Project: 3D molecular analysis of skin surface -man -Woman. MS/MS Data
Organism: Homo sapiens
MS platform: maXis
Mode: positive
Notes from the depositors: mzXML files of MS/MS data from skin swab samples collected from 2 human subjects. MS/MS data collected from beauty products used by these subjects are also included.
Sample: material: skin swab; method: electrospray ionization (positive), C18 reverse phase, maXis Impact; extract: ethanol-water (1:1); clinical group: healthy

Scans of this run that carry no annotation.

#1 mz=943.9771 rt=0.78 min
413.8358 ... 27 / 584.9044 ... 18 / 622.8890 ... 33 / 731.9223 ... 4 / 742.5740 ... 19 / 921.4158 ... 22 / 943.9886 ... 100

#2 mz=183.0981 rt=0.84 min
99.9636 ... 27 / 123.0361 ... 38 / 141.9546 ... 38 / 144.0013 ... 20 / 156.1403 ... 42 / 159.9646 ... 25 / 162.9234 ... 5 / 165.0848 ... 38 / 183.0991 ... 100

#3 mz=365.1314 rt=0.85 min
212.1273 ... 19 / 217.9823 ... 4 / 243.0950 ... 22 / 268.0297 ... 21 / 282.0605 ... 30 / 290.0146 ... 14 / 324.1578 ... 21 / 362.4060 ... 15 / 365.1339 ... 100

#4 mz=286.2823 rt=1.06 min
91.0287 ... 66 / 142.9784 ... 100 / 145.1212 ... 74 / 213.1315 ... 56 / 229.2105 ... 62 / 231.1400 ... 80 / 232.1093 ... 90 / 249.2248 ... 60 / 256.1312 ... 84

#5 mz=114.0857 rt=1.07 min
113.0224 ... 36 / 113.0677 ... 53 / 114.0552 ... 25 / 114.0914 ... 100 / 114.1063 ... 75

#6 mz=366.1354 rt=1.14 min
132.9921 ... 92 / 311.6631 ... 100 / 323.2231 ... 63 / 331.9261 ... 57 / 332.0421 ... 69 / 349.9878 ... 12 / 351.3184 ... 12

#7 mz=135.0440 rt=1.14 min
107.0620 ... 54 / 118.9444 ... 100 / 132.3205 ... 85

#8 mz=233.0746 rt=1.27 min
79.0137 ... 13 / 105.0309 ... 23 / 134.9919 ... 16 / 146.9250 ... 12 / 153.0872 ... 22 / 160.9906 ... 4 / 176.9995 ... 18 / 187.1258 ... 33 / 189.0255 ... 19 / 193.9971 ... 16 / 197.0417 ... 20 / 212.1360 ... 20 / 231.1733 ... 23 / 233.0775 ... 100

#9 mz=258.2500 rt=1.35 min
97.9894 ... 76 / 103.0698 ... 74 / 105.0269 ... 28 / 116.9623 ... 80 / 128.9877 ... 78 / 131.1076 ... 65 / 153.1192 ... 100 / 163.0758 ... 96 / 172.9347 ... 24 / 177.9568 ... 85 / 187.0986 ... 69 / 212.9486 ... 63 / 222.0713 ... 61 / 239.2008 ... 74 / 258.2469 ... 59

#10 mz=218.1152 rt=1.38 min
100.0152 ... 43 / 117.0699 ... 53 / 136.9694 ... 51 / 144.0824 ... 45 / 156.9654 ... 100

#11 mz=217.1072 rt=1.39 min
116.9321 ... 77 / 150.9155 ... 83 / 173.7837 ... 67 / 198.1187 ... 85 / 215.0243 ... 52 / 215.1090 ... 52 / 215.1323 ... 100 / 215.2520 ... 85

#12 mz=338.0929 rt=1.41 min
117.8961 ... 49 / 150.9888 ... 100 / 164.9159 ... 53 / 206.1034 ... 86 / 206.9357 ... 91 / 227.9315 ... 65 / 295.0766 ... 84 / 303.1416 ... 58 / 333.0765 ... 47 / 336.1165 ... 70

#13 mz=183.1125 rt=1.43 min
77.8713 ... 51 / 89.0194 ... 23 / 97.9648 ... 73 / 98.0051 ... 35 / 99.0264 ... 41 / 102.9364 ... 44 / 113.9638 ... 32 / 141.9575 ... 100 / 142.0825 ... 14 / 143.9558 ... 48 / 143.9844 ... 37 / 159.9749 ... 40 / 173.0838 ... 37 / 181.0552 ... 8 / 181.0766 ... 36

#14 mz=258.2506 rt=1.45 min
103.0778 ... 34 / 152.9296 ... 24 / 187.2211 ... 13 / 199.9440 ... 34 / 219.2065 ... 21 / 243.0609 ... 37 / 256.2650 ... 8 / 258.2518 ... 100

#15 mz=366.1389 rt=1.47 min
167.0596 ... 86 / 195.0936 ... 70 / 232.9530 ... 23 / 254.2140 ... 61 / 292.9437 ... 11 / 294.9160 ... 55 / 336.2077 ... 27 / 341.0276 ... 68 / 366.1379 ... 100

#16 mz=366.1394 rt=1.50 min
193.0859 ... 53 / 254.9124 ... 52 / 257.0906 ... 31 / 261.9675 ... 38 / 263.1188 ... 33 / 276.9327 ... 47 / 285.0229 ... 33 / 291.8102 ... 25 / 298.9766 ... 50 / 340.2192 ... 41 / 364.0671 ... 37 / 366.1413 ... 100

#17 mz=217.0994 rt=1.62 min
119.0812 ... 80 / 135.1215 ... 65 / 136.9205 ... 100 / 143.0712 ... 94 / 167.9922 ... 31 / 168.0722 ... 41 / 197.0207 ... 71 / 215.0361 ... 71 / 215.1908 ... 67

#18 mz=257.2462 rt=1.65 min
105.0268 ... 31 / 123.1174 ... 27 / 125.0977 ... 19 / 135.1168 ... 20 / 180.9080 ... 15 / 185.1489 ... 9 / 197.1171 ... 23 / 200.1494 ... 27 / 215.0039 ... 20 / 215.9447 ... 23 / 218.9648 ... 25 / 227.0190 ... 29 / 231.9395 ... 20 / 238.9298 ... 30 / 239.1452 ... 20 / 240.1342 ... 27 / 240.1681 ... 23 / 249.0833 ... 16 / 249.2593 ... 35 / 255.1955 ... 11 / 255.2813 ... 17 / 257.2475 ... 100

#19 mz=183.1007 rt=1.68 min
97.9677 ... 52 / 141.9576 ... 77 / 144.0681 ... 8 / 146.9395 ... 24 / 156.1398 ... 25 / 159.9678 ... 24 / 161.9720 ... 26 / 162.1012 ... 16 / 167.1111 ... 32 / 181.0794 ... 20 / 183.1030 ... 100

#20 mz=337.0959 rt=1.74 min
133.9050 ... 75 / 166.9672 ... 75 / 183.0965 ... 100 / 207.0992 ... 80 / 213.8965 ... 56 / 239.9833 ... 64 / 246.0084 ... 47 / 257.2474 ... 67 / 292.0827 ... 69 / 312.8697 ... 56 / 317.1476 ... 75 / 320.0465 ... 80 / 332.2274 ... 96 / 335.1031 ... 76 / 335.1833 ... 53 / 335.2234 ... 58

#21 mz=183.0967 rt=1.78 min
97.9697 ... 20 / 107.0827 ... 21 / 141.9558 ... 100 / 142.9499 ... 21 / 151.0305 ... 5 / 156.1365 ... 25 / 159.9708 ... 74 / 167.1395 ... 19 / 169.8419 ... 17 / 181.1277 ... 24 / 183.0996 ... 84

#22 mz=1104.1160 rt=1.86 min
83.9848 ... 23 / 183.0977 ... 100 / 184.1022 ... 33 / 185.1543 ... 13 / 338.1263 ... 4 / 481.8290 ... 29 / 483.9284 ... 19 / 548.1033 ... 13 / 605.2742 ... 6 / 717.0266 ... 11 / 765.9767 ... 26 / 784.3685 ... 26 / 787.5881 ... 22 / 820.8256 ... 20 / 858.7114 ... 40 / 895.3185 ... 11 / 944.0300 ... 21 / 962.8170 ... 15 / 1096.1062 ... 16

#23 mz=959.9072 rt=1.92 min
527.0158 ... 52 / 583.3825 ... 83 / 615.8434 ... 67 / 638.9143 ... 48 / 719.2247 ... 57 / 735.0842 ... 48 / 766.2529 ... 100 / 774.5671 ... 10 / 780.4777 ... 64 / 789.8191 ... 38 / 798.2654 ... 10 / 806.6154 ... 22 / 807.4183 ... 19 / 818.0004 ... 72 / 847.4866 ... 28 / 872.5670 ... 76 / 948.3961 ... 29 / 956.0302 ... 21 / 958.0930 ... 60 / 958.2963 ... 16

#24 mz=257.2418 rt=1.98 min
98.1036 ... 69 / 103.0778 ... 75 / 121.1009 ... 62 / 184.9323 ... 100 / 186.8454 ... 77 / 187.0087 ... 96 / 201.0148 ... 65 / 201.1842 ... 38 / 209.0312 ... 85 / 214.1934 ... 65 / 219.2182 ... 87 / 239.2437 ... 88 / 255.2432 ... 69

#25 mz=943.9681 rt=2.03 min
182.9269 ... 68 / 426.7939 ... 92 / 558.8782 ... 68 / 565.2673 ... 73 / 744.4496 ... 76 / 775.8972 ... 100 / 782.9041 ... 51 / 808.8217 ... 49 / 834.7013 ... 92 / 863.4898 ... 76 / 926.0589 ... 57 / 940.9636 ... 59 / 941.4888 ... 70

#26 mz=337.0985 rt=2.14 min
112.8722 ... 6 / 139.0410 ... 11 / 151.0134 ... 10 / 218.8648 ... 11 / 223.0867 ... 13 / 243.7937 ... 8 / 245.0010 ... 15 / 258.0428 ... 11 / 259.0958 ... 13 / 263.0094 ... 11 / 276.1784 ... 14 / 277.2047 ... 3 / 308.9355 ... 9 / 313.2076 ... 8 / 317.2113 ... 5 / 319.2920 ... 10 / 337.1024 ... 100

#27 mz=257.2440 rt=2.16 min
103.0758 ... 47 / 123.0361 ... 39 / 128.9470 ... 71 / 137.0370 ... 61 / 154.9249 ... 51 / 160.1534 ... 51 / 193.1138 ... 63 / 195.0687 ... 75 / 200.0341 ... 63 / 202.1849 ... 63 / 207.1450 ... 100 / 215.1938 ... 61 / 233.2176 ... 75 / 237.2255 ... 83 / 239.1546 ... 66 / 239.2192 ... 64 / 239.9278 ... 71 / 240.2732 ... 56 / 241.0266 ... 44 / 254.9128 ... 76 / 255.1893 ... 90 / 255.2243 ... 83

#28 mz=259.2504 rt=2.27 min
189.0503 ... 7 / 193.1166 ... 33 / 201.7861 ... 30 / 209.1550 ... 30 / 220.2391 ... 26 / 227.2081 ... 30 / 257.1038 ... 37 / 257.2466 ... 100

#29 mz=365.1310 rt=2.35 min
201.8171 ... 11 / 209.2269 ... 13 / 225.9108 ... 10 / 239.0868 ... 8 / 240.8720 ... 13 / 253.0792 ... 15 / 253.8778 ... 14 / 254.8999 ... 12 / 294.9981 ... 5 / 314.9607 ... 12 / 317.2020 ... 12 / 320.0178 ... 12 / 321.2224 ... 14 / 324.1470 ... 9 / 329.9781 ... 9 / 346.2114 ... 15 / 349.3217 ... 9 / 350.9641 ... 10 / 363.2704 ... 9 / 365.1356 ... 100

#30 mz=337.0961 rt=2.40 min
112.9442 ... 72 / 157.0852 ... 66 / 158.1772 ... 45 / 167.1755 ... 51 / 221.9230 ... 52 / 223.1004 ... 46 / 223.1284 ... 65 / 244.9980 ... 51 / 253.1078 ... 49 / 255.0240 ... 77 / 255.9243 ... 72 / 263.0062 ... 69 / 266.8971 ... 58 / 268.9518 ... 72 / 292.9847 ... 68 / 295.1828 ... 75 / 303.0413 ... 100 / 306.8541 ... 68 / 314.8549 ... 71 / 318.1692 ... 49 / 319.3810 ... 68 / 335.1286 ... 60
